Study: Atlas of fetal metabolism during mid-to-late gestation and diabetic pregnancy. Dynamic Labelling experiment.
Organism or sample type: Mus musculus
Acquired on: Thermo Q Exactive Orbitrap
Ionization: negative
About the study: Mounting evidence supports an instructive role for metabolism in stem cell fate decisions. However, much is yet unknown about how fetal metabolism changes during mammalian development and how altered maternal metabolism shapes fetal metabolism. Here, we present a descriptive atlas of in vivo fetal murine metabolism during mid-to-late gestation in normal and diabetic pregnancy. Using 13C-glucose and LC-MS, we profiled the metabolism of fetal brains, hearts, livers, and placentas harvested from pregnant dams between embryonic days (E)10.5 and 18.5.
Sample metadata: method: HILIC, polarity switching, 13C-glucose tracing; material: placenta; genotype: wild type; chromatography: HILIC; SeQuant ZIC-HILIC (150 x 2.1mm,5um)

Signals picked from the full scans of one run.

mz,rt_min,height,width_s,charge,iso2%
384.8570,16.47,1.6e4,69,-,-
101.9795,16.47,1.5e4,45,-,-
322.8928,16.47,1.5e4,138,-,-
750.7085,16.47,1.4e4,25,-,-
490.8211,16.47,1.4e4,38,-,-
605.8836,16.47,1.3e4,69,-,-
684.7357,16.47,1.2e4,14,-,-
375.8661,16.47,1.2e4,31,-,-
269.9004,16.47,1.2e4,25,-,-
520.7765,16.47,1.1e4,28,-,-
566.7603,16.47,1.0e4,17,-,-
626.7422,16.47,1.0e4,17,-,-
550.7861,16.47,9.7e3,49,-,-
656.7506,16.47,8.9e3,24,-,-
433.9480,16.53,2.4e4,76,-,-
499.9199,16.53,2.3e4,56,-,-
328.8876,16.53,1.7e4,45,-,-
408.8537,16.53,1.7e4,38,-,-
109.9846,16.53,1.6e4,90,-,-
457.8209,16.53,1.2e4,73,-,-
452.8168,16.53,1.0e4,24,-,-
564.7699,16.53,1.0e4,134,-,-
320.8738,16.53,9.6e3,24,-,-
172.9279,16.53,9.1e3,103,-,-
393.9557,16.59,3.3e4,87,-,-
498.7983,16.59,2.8e4,215,-,-
450.8282,16.59,2.8e4,39,-,-
240.9490,16.59,2.5e4,275,-,-
398.8386,16.59,2.3e4,148,-,-
464.8109,16.59,2.3e4,87,-,-
145.9822,16.59,1.5e4,148,-,-
612.7945,16.59,1.5e4,42,-,-
230.9351,16.59,1.4e4,141,-,-
422.8556,16.59,1.3e4,94,-,-
488.8285,16.59,1.3e4,93,-,-
366.8873,16.59,1.2e4,124,-,-
436.8417,16.59,1.2e4,80,-,-
570.7756,16.59,1.1e4,80,-,-
180.9596,16.59,1.0e4,79,-,-
840.6983,16.59,9.6e3,14,-,-
293.9192,16.59,9.6e3,62,-,-
206.9489,16.64,2.0e5,148,-,-
440.8592,16.64,7.9e4,66,-,-
506.8302,16.64,3.3e4,52,-,-
347.8848,16.64,2.0e4,52,-,-
556.7924,16.64,1.9e4,45,-,-
367.8807,16.64,1.5e4,39,-,-
598.7578,16.64,1.4e4,134,-,-
596.7855,16.64,1.3e4,24,-,-
274.9368,16.64,1.2e4,188,-,-
406.8804,16.64,1.2e4,114,-,-
210.0798,16.64,1.1e4,104,-,-
645.8763,16.64,9.8e3,24,-,-
302.8974,16.64,9.7e3,80,-,-
662.7570,16.64,9.7e3,35,-,-
540.8181,16.64,9.5e3,49,-,-
371.8523,16.64,9.3e3,24,-,-
424.8351,16.64,8.9e3,31,-,-
407.8413,16.64,8.6e3,32,-,-
343.8955,16.70,5.4e4,90,-,-
266.9285,16.70,3.5e4,275,-,-
306.9208,16.70,2.2e4,141,-,-
286.9244,16.70,1.9e4,93,-,-
604.7639,16.70,1.9e4,134,-,-
372.8918,16.70,1.5e4,80,-,-
211.9519,16.70,9.8e3,114,-,-
268.9238,16.76,1.4e5,135,-,-
312.9135,16.76,1.3e5,131,-,-
237.9313,16.76,7.4e4,97,-,-
171.9592,16.76,7.4e4,135,-,-
184.9664,16.76,5.3e4,212,-,-
224.9148,16.76,3.5e4,168,-,-
166.9561,16.76,2.4e4,212,-,-
146.9646,16.76,1.9e4,25,-,-
202.9516,16.76,1.7e4,107,-,-
546.8231,16.76,1.5e4,45,-,-
118.9503,16.76,1.2e4,208,-,-
383.8880,16.76,1.1e4,21,-,-
253.9264,16.76,1.1e4,100,-,-
449.8591,16.76,1.1e4,39,-,-
246.8970,16.76,1.0e4,42,-,-
629.9025,16.76,1.0e4,76,-,-
429.8369,16.76,9.7e3,21,-,-
325.1836,16.76,9.1e3,168,-,-
277.9240,16.82,1.3e5,107,1,-
377.9818,16.82,6.4e4,198,-,-
448.8362,16.82,2.2e4,134,1,-
434.8527,16.82,1.9e4,80,-,-
523.9380,16.82,1.8e4,121,-,-
589.9097,16.82,1.8e4,100,-,-
396.8513,16.82,1.6e4,76,-,-
370.8713,16.82,1.4e4,80,-,-
132.9221,16.82,1.2e4,90,-,-
361.0030,16.82,1.1e4,127,-,-
189.9415,16.82,9.8e3,83,-,-
286.8898,16.82,9.3e3,28,-,-
417.9744,16.88,4.1e4,144,-,-
483.9458,16.88,3.0e4,138,-,-
300.9159,16.88,2.9e4,281,-,-
208.9335,16.88,1.1e4,31,-,-
474.8471,16.88,1.1e4,66,-,-
363.8662,16.94,1.8e4,79,-,-
304.9003,16.94,1.8e4,107,-,-
272.9212,16.94,1.6e4,100,-,-
368.8823,16.94,1.5e4,103,-,-
166.0605,16.94,1.5e4,117,-,-
340.9082,16.94,1.4e4,144,-,-
588.7879,16.94,1.2e4,121,-,-
425.8517,16.94,1.0e4,124,-,-
264.9077,17.00,1.8e4,138,-,-
156.9071,17.05,8.7e4,62,-,-
280.9418,17.05,1.0e4,110,-,-
670.7355,17.05,9.6e3,113,-,-
160.9087,17.11,2.8e4,65,-,-
158.9074,17.11,2.8e4,58,-,-
343.8694,17.11,2.5e4,127,-,-
157.9080,17.11,2.0e4,52,-,-
209.0896,17.11,1.6e4,288,-,-
234.8848,17.11,1.2e4,86,-,-
321.0106,17.17,2.2e4,185,-,-
198.9356,17.17,1.2e4,148,-,-
282.9104,17.22,1.8e4,148,-,-
311.1680,17.22,1.3e4,315,-,-
426.8572,17.28,1.4e4,198,-,-
582.7827,17.34,1.6e4,192,-,-
558.7641,17.34,1.2e4,198,-,-
166.0459,17.34,1.1e4,215,-,-
360.8870,17.40,2.4e4,268,-,-
158.9428,17.40,1.4e4,211,-,-
355.8771,17.51,2.6e4,380,-,-
359.8904,17.51,1.3e4,182,-,-
548.7950,17.51,1.1e4,93,-,-
382.8641,17.57,4.1e4,205,-,-
482.8232,17.57,3.5e4,195,-,-
325.8932,17.57,1.0e4,248,-,-
542.7899,17.63,2.1e4,198,-,-
442.8307,17.63,1.7e4,215,-,-
291.1993,17.74,1.3e4,351,-,-
340.8669,17.74,1.2e4,167,-,-
166.0473,17.74,8.8e3,41,-,-
526.8172,17.74,8.6e3,72,-,-
310.8847,17.80,1.6e4,366,-,-
296.9074,17.85,1.3e4,321,-,-
105.9346,17.85,1.2e4,127,-,-
411.8309,17.85,1.0e4,120,-,-
321.8944,17.85,1.0e4,96,-,-
477.8176,17.85,9.5e3,195,-,-
118.9407,17.91,9.3e3,215,-,-
392.8334,17.97,3.4e4,400,-,-
520.8075,17.97,2.3e4,330,-,-
385.8599,17.97,2.2e4,271,-,-
420.8533,17.97,1.2e4,223,-,-
274.9246,17.97,1.0e4,197,-,-
262.9188,17.97,1.0e4,164,-,-
476.8177,18.02,3.9e4,389,-,-
437.8253,18.02,1.9e4,384,-,-
323.8733,18.02,1.3e4,175,-,-
432.8263,18.02,1.2e4,296,-,-
380.8612,18.02,1.2e4,209,-,-
400.8403,18.02,1.1e4,220,-,-
133.9904,18.02,9.9e3,286,-,-
319.8981,18.08,1.3e4,307,-,-
290.8877,18.14,1.7e4,165,-,-
174.9609,18.14,1.4e4,302,-,-
358.8794,18.14,1.2e4,280,-,-
460.8428,18.19,2.1e4,268,-,-
522.8166,18.19,9.0e3,93,-,-
536.7816,18.25,1.1e4,231,-,-
187.0964,18.36,1.3e4,414,-,-
367.8541,18.36,1.0e4,38,-,-
342.8715,18.48,3.1e4,291,-,-
94.9823,18.48,1.5e4,185,-,-
166.0604,18.48,1.4e4,54,-,-
378.8562,18.60,1.3e4,355,-,-
122.0327,18.60,1.3e4,199,-,-
377.8587,18.65,2.4e4,349,-,-
338.8633,18.65,1.6e4,324,-,-
234.9205,18.65,1.4e4,297,-,-
146.9861,18.65,1.0e4,305,-,-
492.7920,18.71,1.3e4,390,-,-
136.9350,18.76,9.2e3,141,-,-
208.9336,18.82,2.0e4,64,-,-
286.9112,18.82,9.2e3,48,-,-
135.0285,18.82,8.9e3,184,-,-
337.8663,18.93,2.8e4,341,-,-
377.8408,18.99,1.6e4,261,-,-
380.8737,18.99,9.4e3,314,-,-
186.1601,19.10,1.6e4,64,-,-
358.8473,19.22,1.8e4,371,-,-
427.8209,19.22,9.5e3,44,-,-
194.0812,19.22,9.5e3,269,-,-
234.9439,19.27,7.2e4,387,-,-
316.8924,19.27,6.3e4,370,1,-
454.8365,19.33,1.7e4,348,-,-
569.9358,19.33,1.4e4,349,-,-
176.9281,19.33,9.3e3,196,-,-
199.0602,19.33,8.8e3,310,-,-
347.8578,19.39,1.3e4,302,-,-
458.8062,19.39,1.3e4,270,-,-
434.8628,19.39,1.0e4,74,-,-
411.8304,19.39,9.1e3,31,-,-
416.8522,19.44,3.8e4,260,-,-
376.8593,19.49,1.5e5,379,-,-
166.0604,19.55,1.6e4,37,-,-
273.8825,19.55,1.3e4,150,-,-
216.9336,19.61,2.4e4,370,-,-
303.9112,19.66,1.1e4,250,-,-
130.0496,19.72,1.1e4,430,-,-
252.9512,19.77,1.4e4,246,-,-
240.8699,19.77,1.2e4,139,-,-
99.9244,19.77,1.2e4,166,-,-
176.8940,19.77,9.9e3,23,-,-
166.0601,19.83,1.3e4,27,-,-
311.9130,19.83,8.8e3,33,-,-
256.9151,19.88,2.8e4,351,-,-
238.8692,19.88,9.4e3,96,-,-
436.8255,19.94,6.2e4,358,-,-
430.8176,19.94,1.7e4,66,-,-
292.8743,19.94,1.4e4,394,-,-
484.8781,19.94,1.1e4,44,-,-
396.8333,20.00,9.0e3,37,-,-
166.0602,20.05,1.5e4,33,-,-
652.7588,20.05,1.3e4,276,-,-
416.8305,20.11,8.7e3,23,-,-
336.8669,20.22,1.6e5,355,-,-
496.8047,20.22,1.1e4,161,-,-
426.8566,20.27,9.9e3,40,-,-
105.9345,20.33,1.1e4,76,-,-
272.9414,20.39,1.1e4,159,-,-
306.8837,20.39,9.9e3,43,-,-
354.8774,20.44,1.3e5,355,-,-
414.8567,20.44,2.0e4,243,-,-
294.9227,20.44,1.9e4,280,-,-
582.7821,20.44,9.1e3,20,-,-
343.8695,20.50,1.0e4,46,-,-
294.9108,20.55,1.2e5,373,1,-
200.9562,20.55,4.0e4,391,-,-
397.8369,20.55,1.7e4,285,-,-
386.8463,20.55,1.2e4,380,-,-
176.9405,20.61,8.8e4,355,-,-
276.9003,20.61,6.9e4,369,-,-
514.8160,20.61,1.4e4,263,-,-
434.8623,20.61,8.7e3,63,-,-
356.8645,20.71,1.3e4,322,-,-
122.0345,20.77,2.3e4,86,-,-
366.8502,20.77,1.9e4,266,-,-
166.0604,20.82,1.7e4,46,-,-
592.7928,20.82,9.0e3,83,-,-
354.8896,20.88,1.2e4,219,-,-
574.7817,20.88,1.2e4,246,-,-
255.9179,20.93,4.4e4,318,-,-
356.8744,20.93,1.1e4,348,-,-
536.7817,20.93,8.8e3,27,-,-
370.8508,20.99,2.5e4,351,-,-
133.0129,20.99,1.2e4,370,-,-
332.8957,21.04,5.7e4,314,-,-
492.8338,21.04,3.1e4,256,-,-
136.9477,21.04,1.9e4,331,-,-
192.0219,21.04,1.2e4,73,-,-
118.0076,21.10,8.5e4,387,-,-
315.8844,21.10,5.7e4,310,-,-
296.8743,21.10,3.7e4,323,-,-
410.8847,21.10,2.8e4,226,-,-
392.8622,21.16,9.5e4,296,-,-
644.8164,21.16,1.6e4,132,-,-
458.8510,21.16,1.1e4,263,-,-
274.9176,21.16,1.1e4,172,-,-
286.9113,21.16,9.6e3,26,-,-
210.9306,21.16,9.1e3,33,-,-
488.8619,21.21,3.9e4,243,-,-
270.8925,21.21,3.2e4,311,-,-
484.8782,21.21,2.7e4,40,-,-
447.9949,21.21,2.5e4,280,-,-
162.9560,21.21,2.0e4,36,-,-
281.2480,21.21,1.8e4,30,-,-
436.8685,21.21,1.4e4,306,-,-
570.8096,21.21,1.2e4,179,-,-
411.0886,21.21,1.1e4,43,-,-
330.9284,21.21,9.3e3,83,-,-
470.8518,21.27,2.2e4,212,-,-
432.8544,21.27,1.5e4,287,-,-
334.8843,21.27,1.2e4,195,-,-
552.8001,21.32,2.5e4,249,-,-
352.8408,21.32,2.2e4,361,-,-
71.0125,21.32,8.9e3,33,-,-
327.8615,21.43,9.2e3,53,-,-
388.0287,21.49,1.3e4,294,-,-
174.9658,21.49,1.2e4,236,-,-
123.9007,21.49,1.1e4,115,-,-
496.8051,21.49,9.7e3,76,-,-
418.8586,21.60,1.0e4,53,-,-
134.9842,21.65,4.6e4,362,-,-
469.9764,21.65,1.5e4,345,-,-
153.0908,21.65,8.8e3,63,-,-
234.9562,21.71,1.7e4,270,-,-
195.9507,21.71,1.2e4,301,-,-
194.9635,21.76,3.5e4,229,-,-
314.8970,21.81,1.3e4,246,-,-
194.9512,21.87,2.0e5,352,-,-
166.0605,21.93,1.9e4,66,-,-
220.9475,21.93,1.6e4,324,-,-
436.8384,21.98,1.1e4,49,-,-
71.0125,22.03,9.2e3,76,-,-
592.7930,22.09,9.0e3,33,-,-
212.9743,22.15,1.0e4,192,-,-
426.8227,22.15,9.5e3,33,-,-
254.9307,22.20,4.3e4,249,-,-
166.0604,22.20,1.9e4,23,-,-
474.8229,22.25,1.1e4,215,-,-
332.9079,22.31,2.7e4,202,-,-
214.9379,22.31,1.4e4,189,-,-
333.8951,22.31,1.1e4,263,-,-
94.0076,22.31,1.1e4,208,-,-
252.9438,22.37,3.6e4,276,-,-
392.8748,22.37,2.8e4,208,-,-
214.9256,22.37,2.8e4,263,-,-
354.9022,22.37,2.4e4,215,-,-
507.9611,22.37,1.8e4,241,-,-
662.8270,22.37,1.5e4,135,-,-
198.9484,22.37,1.3e4,212,-,-
412.8612,22.37,1.3e4,209,-,-
155.9580,22.42,2.5e4,277,-,-
173.9686,22.42,1.6e4,263,-,-
358.8914,22.42,1.3e4,304,-,-
366.0463,22.42,1.1e4,192,-,-
567.8386,22.42,1.1e4,185,-,-
154.9708,22.48,1.0e5,202,-,-
232.9484,22.48,5.0e4,208,-,-
352.8821,22.48,3.6e4,199,-,-
166.0605,22.48,1.9e4,27,-,-
276.9428,22.48,1.7e4,258,-,-
292.9032,22.48,1.1e4,149,-,-
232.9361,22.53,1.7e5,273,-,-
191.0186,22.53,1.4e5,46,1,-
329.9236,22.53,9.3e4,228,1,-
251.9464,22.53,5.5e4,266,-,-
370.8924,22.53,4.4e4,202,-,-
430.8589,22.53,3.1e4,146,-,-
526.8467,22.53,2.7e4,60,-,-
630.7767,22.53,2.6e4,246,-,-
276.9256,22.53,2.4e4,142,-,-
525.9712,22.53,1.7e4,222,-,-
411.0884,22.53,1.5e4,36,-,-
96.9959,22.53,1.5e4,222,-,-
311.9131,22.53,1.1e4,145,-,-
292.9156,22.58,7.2e4,199,-,-
330.9206,22.58,6.1e4,232,-,-
448.8697,22.58,5.3e4,142,1,17
484.8781,22.58,5.1e4,30,1,-
566.8389,22.58,4.3e4,202,-,-
111.0074,22.58,3.2e4,139,-,-
198.9656,22.58,2.0e4,265,-,-
288.0697,22.58,1.9e4,196,-,-
374.8515,22.58,1.6e4,299,-,-
147.0287,22.58,1.3e4,380,-,-
548.8283,22.58,1.1e4,132,-,-
508.8354,22.58,9.4e3,26,-,-
310.9137,22.64,5.9e4,283,-,-
274.8912,22.64,1.6e4,145,-,-
466.8677,22.64,1.3e4,23,-,-
312.9028,22.64,1.1e4,267,-,-
492.8610,22.64,1.1e4,126,-,-
172.9814,22.64,9.6e3,119,-,-
389.8902,22.64,9.4e3,33,-,-
316.8818,22.70,3.5e4,317,-,-
233.9357,22.70,2.1e4,205,-,-
272.9290,22.70,1.4e4,290,-,-
547.9537,22.75,2.3e4,286,-,-
444.0237,22.75,9.8e3,116,-,-
330.8588,22.81,3.1e4,228,-,-
114.9502,22.81,2.7e4,199,-,-
110.0710,22.86,2.0e4,716,-,-
125.0342,22.92,5.5e4,135,-,-
113.0343,22.92,3.3e4,145,-,-
108.0188,22.92,2.9e4,33,-,-
152.0452,22.92,2.4e4,92,-,-
164.0452,22.92,2.3e4,79,-,-
234.9321,22.92,2.3e4,389,-,-
123.0186,22.92,2.3e4,105,-,-
97.0394,22.92,2.0e4,99,-,-
452.7994,22.92,1.9e4,70,-,-
141.0292,22.92,1.9e4,49,-,-
100.0026,22.92,1.8e4,106,-,-
140.0452,22.92,1.6e4,105,-,-
126.0295,22.92,1.4e4,116,-,-
178.0610,22.92,1.3e4,76,-,-
153.0292,22.92,1.1e4,102,-,-
220.8862,22.92,1.1e4,66,-,-
191.0561,22.92,1.1e4,86,-,-
127.0135,22.92,1.1e4,136,-,-
109.0394,22.97,1.9e5,159,1,-
173.9562,22.97,1.3e5,23,1,-
206.0458,22.97,1.2e5,327,-,-
414.8440,22.97,8.9e4,331,1,-
312.0104,22.97,8.8e4,26,-,-
155.9456,22.97,8.1e4,20,-,-
174.9534,22.97,7.4e4,23,-,-
148.0502,22.97,7.0e4,43,-,-
194.9387,22.97,6.5e4,29,-,-
134.0346,22.97,6.5e4,39,-,-
